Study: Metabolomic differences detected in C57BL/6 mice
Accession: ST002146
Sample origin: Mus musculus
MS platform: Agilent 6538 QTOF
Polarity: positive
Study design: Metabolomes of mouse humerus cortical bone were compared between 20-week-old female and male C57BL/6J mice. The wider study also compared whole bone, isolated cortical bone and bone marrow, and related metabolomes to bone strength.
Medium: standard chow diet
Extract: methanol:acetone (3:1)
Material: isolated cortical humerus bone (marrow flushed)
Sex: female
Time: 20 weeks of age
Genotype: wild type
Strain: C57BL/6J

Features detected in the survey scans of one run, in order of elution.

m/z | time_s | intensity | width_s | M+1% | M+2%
786.816 | 240 | 1.8e3 | 11 | - | -
1080.682 | 240 | 1.8e3 | 10 | 74 | -
862.750 | 240 | 1.6e3 | 23 | - | -
641.825 | 240 | 1.6e3 | 7 | - | -
1180.617 | 240 | 1.6e3 | 8 | - | -
674.766 | 240 | 1.5e3 | 10 | - | -
540.878 | 240 | 1.2e3 | 7 | - | -
274.870 | 241 | 5.0e3 | 7 | - | -
394.869 | 241 | 4.7e3 | 11 | - | -
724.778 | 241 | 3.7e3 | 26 | - | -
250.862 | 241 | 3.5e3 | 19 | - | -
792.768 | 241 | 3.4e3 | 31 | - | -
530.847 | 241 | 3.2e3 | 16 | - | -
970.728 | 241 | 2.7e3 | 33 | 66 | -
410.847 | 241 | 2.5e3 | 7 | - | -
144.133 | 241 | 2.5e3 | 12 | - | -
605.892 | 241 | 2.4e3 | 5 | - | -
686.944 | 241 | 2.2e3 | 11 | - | -
326.883 | 241 | 2.2e3 | 14 | - | -
260.892 | 241 | 1.9e3 | 18 | - | -
887.767 | 241 | 1.8e3 | 11 | - | -
1213.690 | 241 | 1.7e3 | 11 | - | -
854.800 | 241 | 1.6e3 | 8 | - | -
1064.708 | 241 | 1.4e3 | 8 | - | -
213.139 | 241 | 1.4e3 | 8 | - | -
628.389 | 243 | 1.9e3 | 11 | - | -
691.948 | 244 | 4.6e3 | 15 | 71 | -
141.134 | 244 | 4.4e3 | 46 | - | -
525.891 | 244 | 2.9e3 | 5 | - | -
819.387 | 244 | 2.7e3 | 8 | - | -
253.945 | 244 | 2.6e3 | 7 | - | -
683.967 | 244 | 2.4e3 | 15 | 64 | -
184.089 | 244 | 2.1e3 | 16 | - | -
389.916 | 244 | 1.9e3 | 11 | - | -
116.106 | 245 | 5.3e3 | 20 | - | -
314.187 | 245 | 4.4e3 | 12 | - | -
218.170 | 245 | 4.3e3 | 8 | - | -
193.120 | 245 | 3.5e3 | 10 | - | -
202.175 | 245 | 3.2e3 | 18 | - | -
200.162 | 245 | 3.0e3 | 8 | - | -
689.398 | 245 | 2.5e3 | 12 | - | -
670.851 | 245 | 2.5e3 | 10 | - | -
384.967 | 245 | 2.0e3 | 23 | - | -
541.866 | 245 | 1.8e3 | 11 | - | -
421.189 | 245 | 1.6e3 | 8 | - | -
567.882 | 245 | 1.3e3 | 11 | - | -
262.163 | 247 | 6.2e3 | 7 | - | -
413.070 | 247 | 5.9e3 | 7 | - | -
688.403 | 247 | 5.3e3 | 11 | 79 | -
397.098 | 247 | 4.8e3 | 5 | - | -
292.208 | 247 | 4.5e3 | 5 | - | -
185.162 | 247 | 2.8e3 | 5 | - | -
354.977 | 247 | 2.7e3 | 7 | - | -
677.932 | 247 | 2.0e3 | 10 | 105 | -
741.322 | 247 | 1.8e3 | 8 | - | -
706.469 | 247 | 1.6e3 | 15 | - | -
473.874 | 247 | 1.4e3 | 8 | - | -
204.158 | 248 | 6.0e3 | 10 | - | -
260.139 | 248 | 5.6e3 | 8 | - | -
340.176 | 248 | 5.6e3 | 11 | 37 | -
343.983 | 248 | 5.5e3 | 10 | - | -
555.232 | 248 | 5.0e3 | 19 | 37 | -
653.401 | 248 | 4.0e3 | 11 | 33 | -
680.914 | 248 | 3.6e3 | 15 | - | -
177.065 | 248 | 3.4e3 | 7 | - | -
422.989 | 248 | 2.7e3 | 5 | - | -
451.212 | 248 | 2.3e3 | 11 | - | -
655.349 | 248 | 2.3e3 | 22 | - | -
672.428 | 248 | 2.2e3 | 11 | 80 | -
463.978 | 248 | 2.1e3 | 10 | - | -
203.135 | 248 | 1.6e3 | 8 | - | -
238.159 | 248 | 1.6e3 | 8 | - | -
326.210 | 249 | 5.6e3 | 5 | - | -
265.031 | 249 | 5.0e3 | 10 | - | -
113.105 | 249 | 4.4e3 | 10 | - | -
282.183 | 249 | 4.0e3 | 8 | - | -
144.079 | 249 | 3.3e3 | 12 | - | -
216.115 | 249 | 2.9e3 | 7 | - | -
281.005 | 249 | 2.5e3 | 5 | - | -
677.361 | 249 | 2.1e3 | 19 | - | -
248.181 | 249 | 2.0e3 | 8 | - | -
658.915 | 249 | 1.5e3 | 10 | - | -
146.077 | 251 | 6.2e3 | 10 | - | -
724.928 | 251 | 5.5e3 | 14 | 47 | -
637.875 | 252 | 6.2e3 | 11 | - | -
599.259 | 252 | 5.1e3 | 12 | - | -
249.058 | 252 | 4.9e3 | 14 | - | -
382.276 | 252 | 4.8e3 | 11 | - | -
629.889 | 252 | 4.0e3 | 10 | - | -
713.326 | 252 | 3.5e3 | 8 | - | -
635.882 | 252 | 3.3e3 | 12 | - | -
643.906 | 252 | 2.9e3 | 11 | 70 | -
408.193 | 252 | 2.7e3 | 11 | - | -
641.922 | 252 | 2.4e3 | 12 | - | -
346.018 | 252 | 2.2e3 | 12 | - | -
404.254 | 252 | 1.6e3 | 10 | - | -
400.939 | 252 | 1.5e3 | 11 | - | -
178.020 | 253 | 5.3e3 | 14 | - | -
713.967 | 253 | 3.8e3 | 15 | 78 | -
131.959 | 253 | 3.7e3 | 10 | - | -
710.913 | 253 | 3.2e3 | 12 | - | -
627.909 | 253 | 2.9e3 | 11 | - | -
114.088 | 253 | 2.5e3 | 14 | - | -
377.984 | 253 | 1.9e3 | 11 | - | -
253.939 | 253 | 1.6e3 | 12 | - | -
717.950 | 253 | 1.5e3 | 11 | - | -
630.387 | 255 | 5.3e3 | 11 | 68 | -
583.285 | 255 | 2.7e3 | 20 | - | -
298.022 | 255 | 2.5e3 | 11 | - | -
636.891 | 255 | 2.2e3 | 11 | - | -
204.153 | 255 | 2.2e3 | 8 | - | -
700.446 | 255 | 1.9e3 | 12 | - | -
414.266 | 255 | 1.8e3 | 14 | - | -
371.159 | 255 | 1.8e3 | 10 | - | -
452.217 | 255 | 1.6e3 | 16 | - | -
719.992 | 255 | 1.3e3 | 10 | - | -
750.935 | 255 | 1.3e3 | 10 | - | -
158.092 | 256 | 2.6e3 | 20 | - | -
311.898 | 256 | 2.2e3 | 16 | - | -
234.891 | 256 | 1.9e3 | 14 | - | -
362.010 | 256 | 1.6e3 | 12 | - | -
728.978 | 256 | 1.4e3 | 11 | - | -
708.458 | 257 | 5.0e3 | 8 | 57 | -
705.979 | 257 | 3.1e3 | 15 | 93 | -
295.930 | 257 | 2.3e3 | 10 | - | -
243.936 | 257 | 1.8e3 | 11 | - | -
213.144 | 257 | 1.4e3 | 34 | - | -
670.356 | 259 | 6.3e3 | 14 | 69 | -
710.412 | 259 | 3.6e3 | 11 | - | -
339.003 | 259 | 2.3e3 | 11 | - | -
399.270 | 259 | 2.3e3 | 19 | - | -
149.991 | 259 | 2.1e3 | 22 | - | -
211.047 | 259 | 2.0e3 | 14 | - | -
435.215 | 259 | 1.9e3 | 11 | - | -
455.166 | 259 | 1.9e3 | 26 | - | -
443.203 | 259 | 1.6e3 | 7 | - | -
863.410 | 259 | 1.6e3 | 10 | - | -
711.915 | 259 | 1.2e3 | 11 | - | -
218.915 | 259 | 1.1e3 | 22 | - | -
694.439 | 260 | 3.9e3 | 10 | 74 | -
699.949 | 260 | 2.8e3 | 11 | - | -
540.264 | 260 | 1.9e3 | 16 | - | -
387.133 | 260 | 1.2e3 | 7 | - | -
370.175 | 262 | 4.5e3 | 8 | 40 | -
131.046 | 262 | 3.8e3 | 18 | - | -
746.444 | 262 | 3.6e3 | 11 | 101 | -
267.073 | 262 | 1.7e3 | 10 | - | -
268.257 | 262 | 1.5e3 | 10 | - | -
651.899 | 263 | 4.0e3 | 22 | - | -
659.889 | 263 | 3.4e3 | 11 | - | -
665.915 | 263 | 2.8e3 | 11 | 89 | -
237.971 | 263 | 2.6e3 | 19 | - | -
254.244 | 263 | 1.7e3 | 49 | - | -
245.133 | 263 | 1.6e3 | 15 | - | -
186.960 | 263 | 1.6e3 | 34 | - | -
161.106 | 263 | 1.4e3 | 22 | - | -
254.960 | 263 | 1.3e3 | 23 | - | -
626.942 | 263 | 1.3e3 | 11 | - | -
539.262 | 264 | 5.3e3 | 19 | - | -
240.241 | 264 | 4.3e3 | 40 | - | -
673.908 | 264 | 3.4e3 | 25 | 51 | -
295.924 | 264 | 2.8e3 | 7 | - | -
305.148 | 264 | 2.5e3 | 10 | - | -
657.907 | 264 | 2.4e3 | 11 | 58 | -
430.995 | 264 | 2.1e3 | 16 | - | -
668.871 | 264 | 2.1e3 | 10 | 120 | -
317.978 | 264 | 1.5e3 | 14 | - | -
294.991 | 264 | 1.5e3 | 15 | - | -
520.030 | 264 | 1.3e3 | 15 | - | -
421.253 | 266 | 5.4e3 | 8 | - | -
187.955 | 266 | 5.0e3 | 25 | - | -
378.200 | 266 | 3.8e3 | 16 | - | -
126.124 | 266 | 3.3e3 | 50 | - | -
348.923 | 266 | 3.2e3 | 16 | - | -
735.981 | 266 | 2.7e3 | 12 | 93 | -
348.195 | 266 | 2.4e3 | 7 | - | -
417.926 | 266 | 2.1e3 | 14 | - | -
481.253 | 266 | 1.9e3 | 10 | - | -
301.049 | 266 | 1.5e3 | 7 | - | -
230.171 | 266 | 1.5e3 | 11 | - | -
610.971 | 266 | 1.5e3 | 12 | - | -
539.900 | 266 | 1.2e3 | 11 | - | -
463.970 | 267 | 5.4e3 | 12 | - | -
727.993 | 267 | 4.5e3 | 11 | 78 | -
378.207 | 267 | 4.4e3 | 14 | 28 | -
730.472 | 267 | 3.9e3 | 10 | 70 | -
649.912 | 267 | 3.8e3 | 12 | 55 | -
170.982 | 267 | 3.7e3 | 14 | - | -
479.950 | 267 | 3.6e3 | 14 | - | -
144.079 | 267 | 2.6e3 | 12 | - | -
376.930 | 267 | 2.4e3 | 18 | - | -
747.442 | 267 | 1.9e3 | 11 | - | -
215.119 | 267 | 1.6e3 | 15 | - | -
434.888 | 267 | 1.5e3 | 15 | - | -
627.308 | 267 | 1.4e3 | 10 | - | -
450.865 | 267 | 1.3e3 | 15 | - | -
189.072 | 267 | 1.0e3 | 12 | - | -
730.463 | 268 | 5.8e3 | 8 | 103 | -
374.934 | 268 | 4.8e3 | 18 | - | -
388.276 | 268 | 4.6e3 | 12 | - | -
